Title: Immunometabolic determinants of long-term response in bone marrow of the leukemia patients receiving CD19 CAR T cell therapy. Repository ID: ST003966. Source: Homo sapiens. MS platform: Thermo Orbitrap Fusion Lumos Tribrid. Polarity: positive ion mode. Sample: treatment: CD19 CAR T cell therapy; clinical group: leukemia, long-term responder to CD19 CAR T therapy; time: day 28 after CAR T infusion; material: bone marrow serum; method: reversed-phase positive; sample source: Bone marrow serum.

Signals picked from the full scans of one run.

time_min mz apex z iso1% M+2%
11.10 353.2663 1.3e7 1 19 -
11.10 313.2740 1.2e7 1 25 -
11.10 190.9988 9.9e6 - - -
11.10 573.3862 7.5e6 2 80 -
11.10 236.1306 6.8e6 2 22 -
11.13 100.5099 1.2e7 - - -
11.14 144.9821 6.9e6 - - -
11.18 554.1761 1.4e7 1 49 32
11.18 371.1013 1.2e7 1 30 17
11.18 385.2600 6.8e6 - - -
11.19 385.7595 1.1e7 2 48 -
11.19 124.0868 6.5e6 - - -
11.21 144.9821 8.4e6 - - -
11.22 532.2518 7.9e7 1 37 5
11.22 112.0179 1.5e7 - - -
11.22 184.9856 1.1e7 - - -
11.23 521.4201 1.2e7 1 32 -
11.23 561.4128 6.4e6 1 28 -
11.25 140.9857 8.7e6 - - -
11.25 469.3889 6.3e6 1 26 -
11.26 144.9821 8.4e6 - - -
11.29 140.9857 6.8e6 - - -
11.30 124.0869 7.3e6 - - -
11.32 112.0179 1.3e7 - - -
11.35 144.9821 8.4e6 - - -
11.35 140.9857 7.4e6 - - -
11.35 100.5100 1.1e7 - - -
11.36 563.4283 1.7e7 1 42 -
11.38 550.6288 1.2e7 1 40 9
11.38 144.9821 8.1e6 - - -
11.38 575.4671 6.3e6 1 37 -
11.41 124.0868 8.1e6 - - -
11.42 577.4826 1.0e7 1 36 -
11.43 455.3345 1.5e7 1 25 -
11.44 780.5518 4.9e7 1 50 -
11.44 804.5514 1.6e7 1 52 -
11.44 563.4284 1.2e7 1 42 -
11.44 617.4746 9.2e6 1 30 -
11.44 830.5667 6.2e6 1 55 -
11.45 615.4597 1.7e7 1 42 -
11.45 380.2095 6.5e6 - - -
11.54 100.5098 6.5e6 - - -
11.56 112.0178 8.2e6 - - -
11.56 100.5100 7.6e6 - - -
11.56 141.9833 6.3e6 - - -
11.59 585.2705 4.7e7 1 33 7
11.59 299.1393 2.8e7 1 18 -
11.59 583.2552 6.7e6 - - -
11.60 584.2627 1.6e7 - - -
11.64 566.9297 6.7e6 2 80 -
11.64 387.2756 6.5e6 - - -
11.65 381.2976 1.9e7 1 21 -
11.65 387.7753 1.0e7 2 56 -
11.65 341.3050 8.1e6 1 22 -
11.65 359.3157 6.4e6 - - -
11.67 615.4597 7.5e6 1 42 -
11.68 628.1950 2.0e7 1 55 37
11.68 617.4751 1.7e7 1 36 -
11.70 100.5099 6.6e6 - - -
11.71 122.0963 6.8e6 - - -
11.75 577.4826 6.3e6 1 47 -
11.85 122.0964 7.5e6 - - -
11.94 139.9879 8.9e6 - - -
11.94 122.0964 6.5e6 - - -
12.07 122.0964 8.1e6 - - -
12.07 619.4907 1.1e7 1 40 10
12.09 144.9821 1.4e7 1 5 -
12.16 708.5115 8.4e7 1 48 12
12.16 665.4605 8.7e6 - - -
12.19 663.4539 7.6e7 1 45 -
12.19 680.4800 1.1e7 1 51 14
12.19 685.4353 6.6e6 1 48 11
12.19 607.3913 6.4e6 - - -
12.25 702.2136 1.6e7 1 69 49
12.27 124.0869 6.4e7 1 7 -
12.39 338.3418 1.6e7 1 25 -
12.53 537.5355 7.5e6 1 41 8
12.61 122.0964 6.5e6 - - -
12.66 124.0869 5.4e7 - - -
12.68 369.3516 8.4e6 1 34 -
12.72 619.4910 9.3e6 1 43 -
12.73 123.0804 6.8e6 - - -
12.91 247.1667 9.4e6 1 15 -
12.93 122.0964 1.0e7 1 10 -
12.93 780.5519 1.5e7 1 51 -
12.93 806.5685 1.4e7 1 48 -
12.93 124.0756 1.1e7 - - -
12.93 194.1176 6.4e6 - - -
12.94 782.5691 2.8e7 1 46 -
12.94 808.5837 1.1e7 1 43 -
12.96 131.5334 7.8e6 - - -
12.96 117.9592 7.4e6 - - -
12.97 111.0203 4.3e8 1 4 8
12.98 184.9857 4.7e8 1 5 38
12.98 100.0116 4.2e8 - - -
12.98 143.9808 4.5e7 - - -
12.98 291.8900 3.4e7 - - -
12.98 118.9673 1.4e7 - - -
12.98 102.5085 1.2e7 - - -
12.98 332.9163 1.1e7 - - -
12.98 144.9887 9.3e6 - - -
12.98 127.9676 8.2e6 - - -
12.98 178.2903 7.5e6 - - -
12.98 141.9989 6.6e6 - - -
12.98 295.8818 6.5e6 - - -
12.99 139.9879 8.0e8 1 4 40
12.99 100.5099 2.9e8 - - -
12.99 112.0182 2.2e8 1 1 4
12.99 140.9956 1.3e8 1 4 43
12.99 143.9590 1.1e8 1 4 37
12.99 111.5217 5.5e7 - - -
12.99 101.5086 4.1e7 - - -
12.99 161.9696 3.5e7 - - -
12.99 165.9909 2.9e7 1 7 38
12.99 116.9718 2.8e7 - - -
12.99 100.9669 2.3e7 - - -
12.99 188.9786 2.3e7 1 9 31
12.99 125.9722 1.8e7 - - -
12.99 112.5195 1.7e7 - - -
12.99 100.9566 1.6e7 - - -
12.99 335.9098 1.3e7 - - -
12.99 142.9836 1.3e7 - - -
12.99 163.9650 1.3e7 - - -
13.00 100.0112 5.4e8 1 3 -
13.00 292.8878 9.1e7 - - -
13.00 115.9640 5.0e7 1 3 39
13.00 333.9142 4.1e7 - - -
13.00 100.5126 3.7e7 - - -
13.00 294.8832 3.1e7 - - -
13.00 207.0175 2.6e7 - - -
13.00 162.9674 2.0e7 - - -
13.00 166.9888 1.8e7 - - -
13.00 209.0130 1.2e7 - - -
13.00 145.9805 1.1e7 - - -
13.00 101.0100 1.1e7 - - -
13.00 108.5175 8.3e6 - - -
13.00 312.8939 7.4e6 - - -
13.00 412.8236 6.8e6 - - -
13.00 111.0248 6.6e6 - - -
13.00 413.8215 6.5e6 - - -
13.00 138.9801 6.1e6 - - -
13.00 414.8193 6.1e6 - - -
13.01 112.0179 2.4e8 1 1 4
13.01 185.9835 1.9e8 1 5 3
13.01 334.9120 1.3e8 1 4 2
13.01 144.9568 1.3e8 1 3 1
13.01 116.9619 9.4e7 1 2 -
13.01 293.8856 8.1e7 - - -
13.01 157.9885 5.7e7 1 5 -
13.01 311.8961 2.9e7 - - -
13.01 310.8983 1.7e7 - - -
13.01 158.9861 7.0e6 - - -
13.02 100.0115 4.6e8 - - -
13.02 111.5191 1.8e8 - - -
13.02 156.9906 1.7e7 - - -
13.02 208.0154 1.2e7 - - -
13.03 140.9858 1.8e8 - - -
13.05 101.5087 2.5e7 - - -
13.06 264.1595 6.5e7 1 16 2
13.06 482.7123 7.9e6 2 59 -
13.07 349.1077 1.0e7 2 54 -
13.09 348.6083 8.7e6 - - -
13.11 125.9862 1.2e7 - - -
13.11 102.0338 8.9e6 - - -
13.11 274.9148 6.6e6 - - -
13.12 167.0128 7.9e6 1 8 -
13.13 297.6462 3.3e7 2 39 -
13.13 267.6470 1.8e7 2 29 -
13.13 306.1522 1.0e7 2 32 -
13.13 398.7620 7.3e6 2 45 -
13.13 478.3291 7.1e6 1 28 -
13.13 524.2995 6.9e6 - - -
13.13 599.2635 6.3e6 1 49 -
13.14 758.5689 6.2e7 1 46 -
13.14 297.1469 2.4e7 - - -
13.14 785.5873 9.0e6 - - -
13.16 524.7993 9.4e6 1 26 -
13.17 496.3398 2.9e8 1 27 5
13.17 784.5832 1.9e7 - - -
13.17 760.5758 8.5e6 - - -
13.19 524.3708 8.8e6 1 32 6
13.19 518.3216 8.5e6 1 29 -
13.31 522.3555 4.0e7 1 29 -
13.43 128.9507 7.2e6 - - -
13.45 110.0200 9.6e6 - - -
13.49 154.9903 1.6e7 - - -
13.50 113.9636 3.9e7 1 2 -
13.50 141.9586 1.6e7 1 3 -
13.50 182.9853 1.1e7 1 5 -
13.53 186.9563 1.4e7 1 4 -
13.55 169.9773 9.7e6 1 5 -
13.82 282.9105 6.2e6 - - -
13.83 258.8866 8.0e6 1 11 3
13.93 158.9613 4.9e7 1 3 -
13.93 113.9636 1.8e7 - - -
13.93 128.9507 1.0e7 - - -
13.93 137.9873 6.8e6 - - -
14.11 113.9637 1.3e7 - - -
14.13 162.9981 6.5e6 1 4 22
14.17 113.9636 1.2e7 - - -
14.17 190.9931 7.3e6 - - -
14.38 113.9636 9.5e6 - - -
14.56 113.9637 8.3e6 - - -
14.84 113.9638 6.4e6 - - -
14.86 139.9822 2.4e7 - - -
